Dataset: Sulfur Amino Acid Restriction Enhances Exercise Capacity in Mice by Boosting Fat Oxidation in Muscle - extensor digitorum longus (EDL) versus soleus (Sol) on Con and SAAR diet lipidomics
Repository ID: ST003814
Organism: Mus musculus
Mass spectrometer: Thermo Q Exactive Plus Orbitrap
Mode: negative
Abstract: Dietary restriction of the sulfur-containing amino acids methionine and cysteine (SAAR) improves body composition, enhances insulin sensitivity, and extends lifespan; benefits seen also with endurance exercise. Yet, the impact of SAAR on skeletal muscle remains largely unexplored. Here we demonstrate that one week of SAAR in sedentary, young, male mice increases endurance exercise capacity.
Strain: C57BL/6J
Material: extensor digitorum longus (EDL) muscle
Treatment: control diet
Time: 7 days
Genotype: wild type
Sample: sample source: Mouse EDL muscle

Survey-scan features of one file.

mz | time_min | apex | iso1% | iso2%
611.453 | 13.42 | 1.6e5 | - | -
758.613 | 13.42 | 1.5e5 | - | -
239.060 | 13.42 | 1.5e5 | - | -
722.648 | 13.42 | 1.4e5 | - | -
566.560 | 13.42 | 1.3e5 | - | -
255.196 | 13.42 | 1.1e5 | - | -
537.489 | 13.42 | 1.1e5 | - | -
775.618 | 13.44 | 3.3e5 | - | -
922.577 | 13.44 | 2.8e5 | 57 | -
615.442 | 13.44 | 2.3e5 | 43 | -
721.643 | 13.44 | 1.8e5 | - | -
742.667 | 13.44 | 1.6e5 | - | -
815.648 | 13.44 | 1.5e5 | - | -
678.613 | 13.44 | 1.5e5 | - | -
760.294 | 13.44 | 1.1e5 | - | -
874.562 | 13.47 | 5.6e5 | 49 | -
522.358 | 13.47 | 5.5e5 | 34 | -
565.556 | 13.47 | 1.9e5 | - | -
489.395 | 13.47 | 1.8e5 | - | -
593.515 | 13.47 | 1.1e5 | - | -
241.145 | 13.47 | 1.0e5 | - | -
745.609 | 13.49 | 8.6e5 | - | -
725.640 | 13.49 | 3.2e5 | - | -
916.602 | 13.49 | 2.3e5 | 52 | -
601.427 | 13.49 | 1.6e5 | - | -
817.631 | 13.49 | 1.5e5 | - | -
271.228 | 13.49 | 1.4e5 | - | -
649.579 | 13.49 | 1.3e5 | - | -
769.646 | 13.49 | 1.3e5 | - | -
492.324 | 13.49 | 1.3e5 | - | -
739.406 | 13.49 | 1.2e5 | - | -
789.851 | 13.51 | 7.7e5 | 46 | -
789.549 | 13.51 | 6.7e5 | - | -
662.477 | 13.51 | 5.6e5 | 40 | -
639.443 | 13.51 | 3.6e5 | 51 | -
677.610 | 13.51 | 2.9e5 | - | -
449.254 | 13.51 | 2.6e5 | - | -
414.374 | 13.51 | 2.4e5 | - | -
578.136 | 13.51 | 2.3e5 | 38 | 60
662.328 | 13.51 | 2.2e5 | - | -
438.078 | 13.51 | 1.9e5 | - | -
983.874 | 13.51 | 1.6e5 | 63 | -
831.647 | 13.51 | 1.6e5 | - | -
440.075 | 13.51 | 1.4e5 | - | -
373.187 | 13.51 | 1.1e5 | - | -
220.147 | 13.54 | 7.8e5 | 15 | -
789.836 | 13.54 | 6.4e5 | - | -
593.551 | 13.54 | 4.4e5 | 45 | -
233.155 | 13.54 | 2.8e5 | - | -
822.531 | 13.54 | 2.4e5 | - | -
802.535 | 13.54 | 2.4e5 | - | -
698.308 | 13.54 | 2.1e5 | - | -
503.265 | 13.54 | 1.2e5 | - | -
775.550 | 13.56 | 9.1e5 | - | -
793.534 | 13.56 | 5.8e5 | 59 | 18
892.522 | 13.56 | 2.9e5 | 51 | 44
707.620 | 13.56 | 2.5e5 | 46 | -
683.601 | 13.56 | 2.4e5 | - | -
786.302 | 13.56 | 2.1e5 | - | -
758.580 | 13.56 | 1.6e5 | - | -
737.675 | 13.56 | 1.6e5 | - | -
536.512 | 13.56 | 1.3e5 | - | -
633.582 | 13.56 | 1.3e5 | - | -
416.022 | 13.56 | 1.2e5 | - | -
784.549 | 13.56 | 1.1e5 | - | -
239.129 | 13.56 | 1.1e5 | - | -
655.421 | 13.58 | 8.2e5 | 45 | -
253.217 | 13.58 | 3.9e5 | - | -
627.442 | 13.58 | 3.9e5 | 44 | -
680.318 | 13.58 | 1.7e5 | - | -
453.395 | 13.58 | 1.6e5 | - | -
954.567 | 13.58 | 1.4e5 | - | -
948.583 | 13.58 | 1.0e5 | - | -
686.310 | 13.61 | 9.8e5 | 34 | 36
676.280 | 13.61 | 6.4e5 | 35 | 34
703.299 | 13.61 | 5.7e5 | 30 | -
757.647 | 13.61 | 5.1e5 | 52 | -
312.291 | 13.61 | 4.3e5 | - | -
383.353 | 13.61 | 2.7e5 | - | -
640.304 | 13.61 | 2.6e5 | - | -
886.608 | 13.61 | 1.3e5 | 66 | -
476.275 | 13.61 | 1.2e5 | - | -
709.432 | 13.63 | 7.4e5 | 43 | 16
718.482 | 13.63 | 5.8e5 | 44 | -
649.614 | 13.63 | 3.3e5 | 49 | -
733.601 | 13.63 | 2.2e5 | 49 | -
516.288 | 13.63 | 2.1e5 | - | -
751.694 | 13.63 | 1.4e5 | 54 | -
273.134 | 13.63 | 1.3e5 | - | -
496.282 | 13.63 | 1.2e5 | - | -
563.541 | 13.65 | 6.4e5 | 44 | -
832.547 | 13.65 | 3.6e5 | 56 | -
661.506 | 13.65 | 1.7e5 | - | -
803.613 | 13.65 | 1.7e5 | - | -
657.428 | 13.65 | 1.1e5 | - | -
761.588 | 13.65 | 1.1e5 | - | -
886.502 | 13.65 | 1.0e5 | - | -
840.619 | 13.68 | 4.4e5 | 30 | -
880.606 | 13.68 | 3.9e5 | 52 | -
734.311 | 13.68 | 3.5e5 | 24 | -
